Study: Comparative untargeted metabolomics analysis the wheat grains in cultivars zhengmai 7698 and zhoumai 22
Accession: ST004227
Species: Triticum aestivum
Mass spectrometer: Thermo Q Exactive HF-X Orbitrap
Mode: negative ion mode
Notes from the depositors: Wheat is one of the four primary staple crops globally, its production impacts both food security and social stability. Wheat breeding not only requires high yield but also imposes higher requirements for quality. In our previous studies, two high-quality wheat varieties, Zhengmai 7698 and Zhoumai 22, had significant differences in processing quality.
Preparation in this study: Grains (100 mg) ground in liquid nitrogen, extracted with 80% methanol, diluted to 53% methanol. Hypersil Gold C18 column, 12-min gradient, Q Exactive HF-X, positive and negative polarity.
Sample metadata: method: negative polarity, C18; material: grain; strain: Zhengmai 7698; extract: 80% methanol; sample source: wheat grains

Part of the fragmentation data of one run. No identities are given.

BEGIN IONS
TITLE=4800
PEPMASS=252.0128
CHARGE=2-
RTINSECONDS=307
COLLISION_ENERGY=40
79.9570 5
96.9590 100
115.9682 5
153.0186 21
159.9753 51
168.0421 28
183.0656 12
184.0603 11
206.0438 8
220.5482 5
241.0024 48
252.0151 8
END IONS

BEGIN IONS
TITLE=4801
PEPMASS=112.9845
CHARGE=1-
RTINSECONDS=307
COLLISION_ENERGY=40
61.7695 100
68.9950 97
79.3240 89
98.0857 89
END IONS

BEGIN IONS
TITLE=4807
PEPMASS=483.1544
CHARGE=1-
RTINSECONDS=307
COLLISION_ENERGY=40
59.0132 7
79.9569 8
96.9590 39
213.9619 100
300.9799 24
344.3503 6
425.0832 17
453.1484 11
483.1524 100
END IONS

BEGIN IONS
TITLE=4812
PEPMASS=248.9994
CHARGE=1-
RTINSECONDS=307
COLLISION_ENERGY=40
71.0130 4
94.9938 5
112.9845 100
116.9958 4
118.9954 7
119.0492 75
128.0358 7
145.0114 5
164.9986 8
171.0782 4
216.7926 16
228.9953 8
248.9992 32
END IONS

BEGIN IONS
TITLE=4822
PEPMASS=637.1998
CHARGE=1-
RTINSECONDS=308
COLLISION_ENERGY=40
59.0130 67
89.0243 83
101.0241 100
126.8967 53
159.1604 53
179.1339 52
181.2330 49
221.0660 58
247.0503 54
274.2742 53
300.9849 96
323.1017 63
493.1624 84
525.3498 55
637.2017 86
END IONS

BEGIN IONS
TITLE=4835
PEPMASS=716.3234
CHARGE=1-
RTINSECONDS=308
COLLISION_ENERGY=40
59.0133 9
63.9815 8
109.0950 8
122.1628 7
214.9458 9
214.9702 100
300.9902 30
345.6676 8
405.2369 8
END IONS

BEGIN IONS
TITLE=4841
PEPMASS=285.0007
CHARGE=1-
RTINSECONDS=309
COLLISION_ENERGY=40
58.9953 22
94.9939 22
101.0065 44
116.9958 39
131.0827 31
132.9905 30
137.0025 55
149.0280 26
152.9973 34
157.0083 22
160.9854 18
173.0948 24
180.9933 51
182.9891 22
187.1111 20
200.9989 31
217.1109 100
285.0048 54
END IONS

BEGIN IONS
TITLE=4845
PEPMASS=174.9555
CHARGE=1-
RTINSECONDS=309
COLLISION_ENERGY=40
118.9652 29
146.9603 100
174.9555 16
END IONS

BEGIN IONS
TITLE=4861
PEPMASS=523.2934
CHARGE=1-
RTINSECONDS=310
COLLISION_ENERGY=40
59.0129 10
96.9595 8
112.9853 8
134.0257 12
134.0377 19
135.0448 11
145.0294 10
149.0608 15
162.0568 10
169.0149 15
184.0386 8
197.0479 23
239.0587 9
257.0855 20
300.9654 10
301.0058 18
373.2282 8
523.2927 100
END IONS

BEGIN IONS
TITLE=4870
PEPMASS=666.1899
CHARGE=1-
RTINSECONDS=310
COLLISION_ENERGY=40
91.0766 9
113.0243 17
119.9574 8
134.0237 100
162.0201 12
216.0342 87
216.7974 9
234.0628 8
300.9769 19
301.0141 17
440.8484 10
END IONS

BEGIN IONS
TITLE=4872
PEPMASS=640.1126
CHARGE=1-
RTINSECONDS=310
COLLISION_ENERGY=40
134.0250 35
301.0010 100
386.1656 25
526.1183 34
587.0263 24
END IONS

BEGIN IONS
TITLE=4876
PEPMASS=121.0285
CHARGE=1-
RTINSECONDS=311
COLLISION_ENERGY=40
55.2636 5
62.4301 12
70.3519 5
79.6365 6
82.9300 5
99.7389 6
104.7310 6
118.0858 6
121.0283 100
END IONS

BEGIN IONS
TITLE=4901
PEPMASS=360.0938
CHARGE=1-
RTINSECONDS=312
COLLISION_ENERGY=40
59.0128 6
66.0338 22
71.0134 5
75.0076 8
85.0293 7
99.0088 5
110.0237 70
113.0233 9
184.0630 3
197.0471 3
198.0514 4
214.2349 17
249.0620 25
267.0764 4
300.9927 5
360.0939 100
END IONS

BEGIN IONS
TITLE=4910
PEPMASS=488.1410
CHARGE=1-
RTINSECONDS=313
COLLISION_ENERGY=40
108.0441 71
118.0287 18
136.0410 17
164.0342 100
213.8476 9
213.8848 22
213.9217 5
218.7566 9
261.0455 5
300.9916 10
488.1407 67
END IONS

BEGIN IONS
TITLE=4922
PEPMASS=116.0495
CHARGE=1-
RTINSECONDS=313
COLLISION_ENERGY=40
51.6394 6
51.8381 6
62.4458 13
68.2634 6
116.0495 100
END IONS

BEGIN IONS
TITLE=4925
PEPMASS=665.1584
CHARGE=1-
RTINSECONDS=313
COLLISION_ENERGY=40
53.9686 7
59.0131 7
197.0474 9
214.1959 100
214.2224 17
249.0639 16
300.9776 26
439.0844 73
END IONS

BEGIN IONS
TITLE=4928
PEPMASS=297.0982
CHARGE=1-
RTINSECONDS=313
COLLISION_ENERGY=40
96.9589 7
123.0070 5
144.9904 7
151.0030 22
160.0399 7
163.0396 6
166.0265 52
172.9852 7
175.0010 5
177.0190 10
178.0632 11
181.0501 69
192.9918 10
195.0078 5
207.0660 6
212.9983 11
229.1559 6
297.0992 100
END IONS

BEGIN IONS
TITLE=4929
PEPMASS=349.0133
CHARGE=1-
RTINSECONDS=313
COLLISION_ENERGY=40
59.0130 16
96.9598 28
103.9200 17
112.9855 11
128.9966 14
129.9601 21
130.0666 10
149.0240 14
161.0023 11
179.0719 19
181.0110 16
213.0139 32
259.0183 85
301.0018 12
303.0077 100
319.1430 17
321.0183 37
349.0155 24
END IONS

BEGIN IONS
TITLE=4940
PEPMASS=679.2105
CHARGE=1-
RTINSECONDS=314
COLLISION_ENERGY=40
134.0379 78
159.0369 26
160.0164 47
175.0416 90
193.0519 59
300.9998 100
301.0791 27
356.1822 28
679.2197 57
END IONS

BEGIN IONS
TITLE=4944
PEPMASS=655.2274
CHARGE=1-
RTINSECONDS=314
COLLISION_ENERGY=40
53.9795 10
102.0362 11
116.0507 31
130.0664 25
142.0665 15
159.0941 12
203.0820 59
214.8557 94
214.8810 17
225.0639 100
253.2466 9
300.9781 22
429.1534 72
451.1363 85
649.7641 10
END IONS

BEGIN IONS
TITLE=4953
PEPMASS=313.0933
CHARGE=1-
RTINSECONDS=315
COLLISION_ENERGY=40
55.0178 15
57.0339 9
59.0127 52
71.0127 93
73.0283 35
83.0127 16
85.0284 55
87.0084 11
99.0076 17
101.0233 100
113.0234 51
159.0287 14
161.0448 93
215.1945 14
215.2210 16
269.1035 37
300.9873 9
313.0938 94
END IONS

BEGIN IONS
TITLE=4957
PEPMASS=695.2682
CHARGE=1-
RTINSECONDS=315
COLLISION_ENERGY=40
53.9861 18
97.9248 20
106.1266 18
116.0506 38
138.8678 19
153.1675 17
203.0822 95
277.7115 20
300.9828 100
417.0457 21
END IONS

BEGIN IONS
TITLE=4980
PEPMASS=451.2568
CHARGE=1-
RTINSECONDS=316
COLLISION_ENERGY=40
130.0652 24
217.7760 8
225.0642 100
309.1954 4
421.2483 7
END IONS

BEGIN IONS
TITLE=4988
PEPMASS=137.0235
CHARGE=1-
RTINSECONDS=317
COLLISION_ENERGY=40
62.6131 23
77.0107 20
84.4128 20
137.0238 100
END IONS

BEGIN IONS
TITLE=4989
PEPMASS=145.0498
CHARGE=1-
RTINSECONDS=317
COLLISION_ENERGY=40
62.4396 100
62.4427 67
END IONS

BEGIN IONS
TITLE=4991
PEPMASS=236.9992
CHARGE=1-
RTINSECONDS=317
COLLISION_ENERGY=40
104.9946 30
120.9902 6
125.0021 7
128.9969 14
132.9897 70
142.9931 7
150.0327 8
152.9960 100
163.0413 6
170.9880 8
173.0028 55
188.9993 9
193.0516 7
196.9872 6
197.0047 8
216.9938 15
217.0136 8
236.9991 54
END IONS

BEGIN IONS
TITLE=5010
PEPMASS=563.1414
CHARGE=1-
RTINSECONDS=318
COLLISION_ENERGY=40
117.0338 3
161.0246 2
218.9728 3
283.0622 3
295.0620 3
296.0692 2
297.0770 13
323.0553 4
325.0714 5
337.0723 2
353.0671 25
365.0675 4
383.0777 20
395.0777 3
413.0895 2
443.0980 4
473.1104 5
563.1412 100
END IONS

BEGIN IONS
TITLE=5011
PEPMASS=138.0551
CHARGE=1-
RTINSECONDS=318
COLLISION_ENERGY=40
57.2808 58
62.3984 93
74.4794 60
98.7912 66
108.4491 61
123.0328 100
138.0572 95
END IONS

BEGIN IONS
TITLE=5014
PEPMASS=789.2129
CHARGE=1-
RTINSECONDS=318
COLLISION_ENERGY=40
105.0874 10
131.0991 11
214.8605 42
214.8864 100
300.9700 18
301.0083 18
563.1395 15
END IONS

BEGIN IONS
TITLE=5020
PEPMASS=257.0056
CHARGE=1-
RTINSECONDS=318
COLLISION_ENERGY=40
78.9998 16
90.9997 13
92.9957 25
102.9989 24
104.9959 22
111.0066 18
123.0073 14
125.0026 20
128.9959 29
132.9916 20
142.9933 16
152.9961 46
173.0025 41
193.0088 54
213.0162 24
216.9947 13
237.0011 13
257.0057 100
END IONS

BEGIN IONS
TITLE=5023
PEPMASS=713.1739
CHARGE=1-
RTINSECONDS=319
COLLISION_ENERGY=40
55.9220 15
217.2184 91
217.2445 46
300.9789 29
301.0119 18
335.0569 25
425.0370 28
425.0880 100
545.1299 98
END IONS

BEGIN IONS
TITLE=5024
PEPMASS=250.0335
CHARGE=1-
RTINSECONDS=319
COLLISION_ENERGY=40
123.0317 15
138.0551 100
204.0272 9
206.0462 4
END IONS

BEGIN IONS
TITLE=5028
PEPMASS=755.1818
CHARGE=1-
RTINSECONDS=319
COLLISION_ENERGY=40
77.0600 52
145.8397 47
300.9695 89
301.0181 100
354.9894 57
545.1347 84
END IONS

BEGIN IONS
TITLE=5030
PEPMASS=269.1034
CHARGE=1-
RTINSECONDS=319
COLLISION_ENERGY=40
69.0334 7
107.0492 2
125.0597 8
139.0758 3
147.0805 5
148.0522 2
151.0755 16
159.0809 4
161.0600 3
161.0985 3
163.0754 4
163.1141 2
165.0912 11
177.0913 20
189.0915 10
207.1021 17
225.1127 5
269.1031 100
END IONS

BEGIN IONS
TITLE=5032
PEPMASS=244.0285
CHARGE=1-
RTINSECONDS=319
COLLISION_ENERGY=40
64.9695 3
72.0079 6
79.9563 12
80.9640 7
95.9750 34
118.0652 20
147.0443 29
164.0710 72
219.0006 7
226.0202 3
244.0286 100
END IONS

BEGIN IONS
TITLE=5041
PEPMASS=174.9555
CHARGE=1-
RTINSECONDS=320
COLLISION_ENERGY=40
87.0077 4
101.0233 4
118.9652 31
146.9603 100
154.9931 5
174.9556 16
END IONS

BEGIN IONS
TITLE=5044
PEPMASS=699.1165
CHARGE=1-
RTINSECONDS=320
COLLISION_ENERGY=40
179.2246 6
213.9130 100
300.9842 25
325.2805 6
338.1158 7
563.1486 13
END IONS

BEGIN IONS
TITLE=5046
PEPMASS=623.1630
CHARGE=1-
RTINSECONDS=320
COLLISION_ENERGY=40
79.9397 5
90.1187 5
97.0727 5
132.9053 5
217.0990 41
269.0486 12
297.0446 10
298.0515 9
301.0038 7
310.6857 6
312.0299 10
312.0692 5
327.0519 23
341.0662 23
563.1486 8
623.1616 100
END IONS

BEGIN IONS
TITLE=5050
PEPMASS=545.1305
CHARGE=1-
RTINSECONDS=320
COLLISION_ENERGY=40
117.0336 10
215.0380 4
305.0500 5
306.0574 4
307.0615 7
335.0566 16
365.0672 7
425.0880 80
455.1061 4
545.1298 100
END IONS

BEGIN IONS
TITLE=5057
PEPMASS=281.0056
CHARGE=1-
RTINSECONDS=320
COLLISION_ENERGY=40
96.9590 36
128.9957 14
133.0271 9
148.0519 23
151.0410 16
152.9976 13
156.9916 12
157.0115 15
164.9967 9
176.9985 19
177.0185 14
179.0136 11
192.9927 12
193.0522 13
197.0053 16
220.9885 10
240.9953 12
281.0054 100
END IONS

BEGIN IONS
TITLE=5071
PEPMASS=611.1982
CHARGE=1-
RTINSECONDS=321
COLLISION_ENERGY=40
104.8634 16
149.0246 31
159.0716 17
175.0042 23
177.0205 61
190.0286 62
192.0436 32
205.0521 45
223.0636 53
265.0749 24
300.9735 100
301.0164 46
325.0963 24
468.7430 19
593.1919 37
611.2052 57
END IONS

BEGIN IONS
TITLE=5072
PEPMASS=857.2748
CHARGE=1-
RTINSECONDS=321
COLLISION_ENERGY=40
149.0248 48
175.0044 38
190.0285 100
205.0529 89
300.9680 98
301.0196 66
301.0850 29
303.9030 29
END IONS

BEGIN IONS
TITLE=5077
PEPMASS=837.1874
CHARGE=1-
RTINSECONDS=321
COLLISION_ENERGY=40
154.1656 8
204.8146 9
215.0016 100
300.9885 31
END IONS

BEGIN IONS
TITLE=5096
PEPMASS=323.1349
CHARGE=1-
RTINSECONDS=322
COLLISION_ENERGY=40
59.0127 50
71.0127 21
85.0283 5
89.0233 30
101.0233 15
113.0233 12
119.0340 15
161.0446 2
179.0558 3
215.0629 4
323.1352 100
END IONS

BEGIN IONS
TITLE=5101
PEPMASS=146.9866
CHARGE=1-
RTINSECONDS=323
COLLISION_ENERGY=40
52.7599 56
62.4353 97
62.4385 100
63.9597 47
71.9391 54
105.4282 57
118.9662 100
END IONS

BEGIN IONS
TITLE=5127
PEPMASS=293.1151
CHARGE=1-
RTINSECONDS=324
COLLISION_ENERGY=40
59.0127 51
71.0127 20
85.0284 5
85.0648 16
89.0233 29
101.0233 19
113.0233 11
113.0596 6
119.0339 12
128.0341 5
131.0704 100
END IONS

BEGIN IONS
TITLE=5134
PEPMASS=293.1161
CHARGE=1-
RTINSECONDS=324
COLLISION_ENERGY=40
59.0127 50
71.0127 19
85.0285 5
85.0648 16
89.0233 27
101.0233 17
113.0234 11
113.0595 4
119.0340 13
131.0704 100
215.1633 6
END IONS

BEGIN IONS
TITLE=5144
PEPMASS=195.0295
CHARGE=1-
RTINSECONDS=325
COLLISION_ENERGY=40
130.9916 77
136.0156 100
150.0314 19
151.0392 11
165.0549 17
175.0004 6
180.0058 7
180.0425 6
195.0290 50
END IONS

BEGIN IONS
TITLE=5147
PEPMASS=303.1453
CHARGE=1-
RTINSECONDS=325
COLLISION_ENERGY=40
59.0127 19
96.9598 8
128.9969 10
154.9936 11
167.0355 11
170.9889 9
174.9988 13
178.9945 7
198.9844 7
199.0018 9
216.1911 15
216.2176 10
225.1153 7
235.0252 7
267.1022 6
268.9429 22
284.9748 100
303.1495 74
END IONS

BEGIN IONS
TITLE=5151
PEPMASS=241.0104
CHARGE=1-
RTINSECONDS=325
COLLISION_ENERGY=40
68.9945 23
92.9948 16
104.9945 19
116.9947 54
130.9917 31
132.9910 11
137.0011 80
152.9982 12
154.9917 60
157.0077 100
177.0139 42
180.9931 24
192.9900 18
196.9839 80
200.9996 24
220.9866 65
221.0065 31
241.0142 87
END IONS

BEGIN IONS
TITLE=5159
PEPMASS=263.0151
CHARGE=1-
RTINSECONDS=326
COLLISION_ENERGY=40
128.9947 17
135.0066 10
154.9948 9
156.9914 11
159.0055 19
166.9943 16
175.0024 9
179.0143 16
194.9893 30
202.9978 12
213.9184 41
213.9446 12
214.9962 8
222.9844 23
223.0044 15
242.9911 25
243.0117 13
263.0185 100
END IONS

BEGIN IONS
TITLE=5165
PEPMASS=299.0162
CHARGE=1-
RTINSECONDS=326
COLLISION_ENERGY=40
111.0054 37
127.0006 35
128.9952 42
131.0117 31
137.0230 58
147.0068 33
151.0168 53
154.9942 53
166.9937 34
175.0008 81
194.9890 48
195.0090 72
197.0044 32
214.8262 100
214.9958 37
215.0130 46
235.0219 43
279.0139 31
END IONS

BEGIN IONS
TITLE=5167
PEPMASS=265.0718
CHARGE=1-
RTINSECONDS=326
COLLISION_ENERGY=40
96.9590 45
115.0390 62
156.9918 27
162.0317 32
176.9956 26
177.0550 49
179.0319 100
180.9928 31
193.0501 39
197.0434 99
204.9911 37
205.0096 38
216.9898 47
224.9988 32
235.0242 29
244.9862 32
245.0091 45
250.0479 41
END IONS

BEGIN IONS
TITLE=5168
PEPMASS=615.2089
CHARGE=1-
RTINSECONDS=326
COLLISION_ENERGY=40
59.0127 17
66.9153 18
83.0282 20
134.0371 40
150.0328 54
165.0567 19
175.0774 22
178.0283 30
181.0199 19
181.0519 65
193.0502 100
195.0678 28
210.8366 16
233.1423 18
301.0011 56
586.4034 20
END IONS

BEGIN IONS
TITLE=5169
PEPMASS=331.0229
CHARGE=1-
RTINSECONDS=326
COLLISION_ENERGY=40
59.0129 21
99.0441 62
128.9966 29
139.0007 32
143.0122 39
163.0189 41
170.9884 22
178.9948 22
187.0032 35
202.9951 19
207.0099 35
214.0377 100
214.0640 51
227.0162 27
229.0123 20
285.0805 33
300.1034 29
300.9976 45
END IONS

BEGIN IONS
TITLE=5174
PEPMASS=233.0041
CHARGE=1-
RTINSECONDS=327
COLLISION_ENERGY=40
104.9948 3
116.9943 12
121.0286 5
128.9954 3
129.0151 3
144.9896 9
145.0083 3
149.0015 3
164.9963 12
165.0184 7
166.9916 8
172.9853 11
175.0608 3
185.0032 2
192.9915 14
204.9894 7
212.9977 26
233.0052 100
END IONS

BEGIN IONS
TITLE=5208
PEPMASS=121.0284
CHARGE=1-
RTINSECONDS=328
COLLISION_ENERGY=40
53.1908 5
62.3846 5
93.9593 4
97.2413 5
121.0283 100
END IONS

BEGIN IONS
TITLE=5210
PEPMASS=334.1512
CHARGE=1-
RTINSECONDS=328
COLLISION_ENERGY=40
58.0290 2
59.0127 14
71.0131 2
83.0129 2
85.0647 7
89.0235 4
100.0393 27
101.0233 6
101.0602 2
113.0608 2
119.0341 6
131.0705 35
142.0512 3
215.7912 4
215.8186 4
292.1439 2
301.0078 2
334.1512 100
END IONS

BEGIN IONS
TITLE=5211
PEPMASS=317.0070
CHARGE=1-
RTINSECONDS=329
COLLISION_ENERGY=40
96.9602 13
112.9847 100
116.9947 23
128.9969 20
144.9916 17
149.0014 27
164.9965 27
169.0079 38
172.9878 20
181.0502 13
185.0059 12
189.0173 15
192.9941 33
213.0008 37
232.9870 14
233.0074 17
287.0980 15
317.0082 32
END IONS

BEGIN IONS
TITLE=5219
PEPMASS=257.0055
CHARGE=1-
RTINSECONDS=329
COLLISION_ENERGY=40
90.9990 16
92.9945 17
102.9989 52
104.9955 15
123.0050 25
128.9969 15
132.9897 22
143.0119 21
152.9961 42
168.9920 17
173.0025 52
188.9982 18
193.0085 44
214.7993 23
214.8262 20
216.9933 32
236.9990 27
257.0068 100
END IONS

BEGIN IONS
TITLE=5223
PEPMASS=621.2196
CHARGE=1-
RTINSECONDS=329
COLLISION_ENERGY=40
110.0833 9
145.8867 6
151.0038 7
181.0510 10
181.9882 7
213.9987 100
214.0240 15
300.9863 30
304.0702 8
354.0523 8
388.8540 8
417.1617 23
END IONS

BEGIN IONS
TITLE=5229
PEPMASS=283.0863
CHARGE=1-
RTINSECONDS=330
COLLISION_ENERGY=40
96.9590 100
109.0161 5
110.0238 5
128.9946 6
138.9996 5
159.0054 10
166.9929 6
170.9875 5
178.9931 5
179.0125 12
194.9874 12
198.9825 6
203.1286 12
214.9943 4
222.9817 11
242.9864 9
262.9933 9
283.0865 51
END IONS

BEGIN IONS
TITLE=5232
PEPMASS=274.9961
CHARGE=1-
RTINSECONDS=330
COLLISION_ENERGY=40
92.9946 51
120.9895 52
128.9959 92
130.9917 46
140.9957 76
142.9920 44
166.9954 30
170.9887 100
171.0074 30
178.9937 35
190.9955 38
206.9898 57
211.0000 51
214.9942 43
231.0067 60
235.0038 39
254.9916 49
274.9979 100
END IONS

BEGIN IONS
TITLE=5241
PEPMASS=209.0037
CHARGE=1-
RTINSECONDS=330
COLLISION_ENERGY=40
92.9946 100
104.9946 14
118.9932 9
125.0011 21
140.9949 15
142.9916 22
145.0074 33
150.0313 20
160.9866 8
161.0036 11
165.0910 7
168.9930 12
180.9900 16
188.9811 7
188.9993 29
189.0178 6
194.0241 8
209.0069 35
END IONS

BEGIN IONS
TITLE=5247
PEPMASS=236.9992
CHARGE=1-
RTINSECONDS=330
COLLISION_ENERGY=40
92.9946 8
96.9590 100
104.9959 10
128.9953 8
132.9898 16
134.0367 8
142.9915 8
145.0285 12
152.9960 36
170.9868 12
173.0024 15
176.9988 7
178.0273 7
188.9971 9
197.0060 13
216.9935 24
217.0120 7
237.0011 31
END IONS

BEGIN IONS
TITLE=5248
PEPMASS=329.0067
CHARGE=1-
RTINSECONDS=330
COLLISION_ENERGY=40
128.9966 35
140.9965 23
156.9919 26
160.0524 69
161.0030 25
161.0618 22
175.0758 56
176.9988 36
181.0107 34
204.9936 40
224.9977 61
240.9932 25
245.0084 26
271.0259 53
299.0204 54
300.9872 26
314.0438 44
329.0088 100
END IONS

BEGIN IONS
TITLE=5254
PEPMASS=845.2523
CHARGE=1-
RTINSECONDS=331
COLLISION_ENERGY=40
149.0248 21
164.0490 14
175.0043 23
190.0269 61
205.0532 56
214.7559 100
223.0629 18
300.9879 34
340.7844 10
414.6576 9
488.7538 11
716.8060 11
END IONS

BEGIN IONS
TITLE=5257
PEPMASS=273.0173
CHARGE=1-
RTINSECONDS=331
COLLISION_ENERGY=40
92.9946 100
116.9947 31
128.9950 39
142.9918 52
149.0013 53
166.9939 24
169.0079 85
185.0042 23
189.0170 53
204.9902 33
208.9846 52
212.9977 28
217.1674 30
228.9889 34
232.9829 74
233.0111 29
252.9938 34
253.0186 34
END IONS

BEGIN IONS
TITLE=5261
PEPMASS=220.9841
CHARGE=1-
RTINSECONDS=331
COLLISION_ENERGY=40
104.9946 20
116.9947 10
132.9898 7
137.0011 10
152.9957 12
154.9918 74
157.0102 7
160.9867 8
162.0314 17
170.9873 8
173.0040 9
177.0570 6
180.9934 22
181.0119 7
192.9897 16
200.9995 21
201.0189 9
220.9866 100
END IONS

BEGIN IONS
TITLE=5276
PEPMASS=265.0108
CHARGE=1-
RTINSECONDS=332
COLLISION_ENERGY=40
116.9958 8
128.9952 13
132.9899 9
140.9959 8
156.9913 14
176.9964 22
178.9919 17
180.9925 10
184.9864 11
197.0050 11
197.0432 9
197.0815 11
204.9916 27
216.9892 33
224.9974 21
244.9864 29
245.0074 26
265.0141 100
END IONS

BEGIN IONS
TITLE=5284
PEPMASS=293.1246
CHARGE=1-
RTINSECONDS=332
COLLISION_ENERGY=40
59.0126 20
71.0127 8
85.0290 2
85.0648 7
89.0233 12
101.0232 7
113.0233 4
113.0598 2
119.0340 5
131.0703 38
214.1472 2
214.1732 5
225.1130 4
293.1245 100
END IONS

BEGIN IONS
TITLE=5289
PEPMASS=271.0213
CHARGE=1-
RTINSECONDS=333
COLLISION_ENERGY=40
92.9956 39
116.9947 49
128.9957 60
147.0055 100
166.9946 39
167.0140 97
182.9896 49
187.0028 43
187.0204 43
202.9958 53
203.0814 51
204.9892 99
207.0251 60
217.2048 58
230.9864 61
231.0112 37
250.9925 51
251.0222 42
END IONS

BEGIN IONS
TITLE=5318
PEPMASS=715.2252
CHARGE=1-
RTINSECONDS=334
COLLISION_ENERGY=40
114.9325 17
159.2004 23
160.0534 26
161.0623 18
164.0932 18
167.0363 17
170.8657 14
175.0768 18
183.0301 27
197.0463 30
301.0081 31
341.0883 100
671.2484 23
715.2269 20
END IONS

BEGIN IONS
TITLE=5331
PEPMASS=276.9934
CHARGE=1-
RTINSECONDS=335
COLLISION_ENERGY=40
116.9950 33
140.9951 35
144.9915 26
161.0037 21
164.9964 31
168.9926 44
173.0042 21
188.9969 65
190.9953 21
192.9897 100
209.0033 35
212.9962 88
214.7794 51
214.8056 26
216.9922 65
228.9935 37
236.9999 58
256.9891 74
END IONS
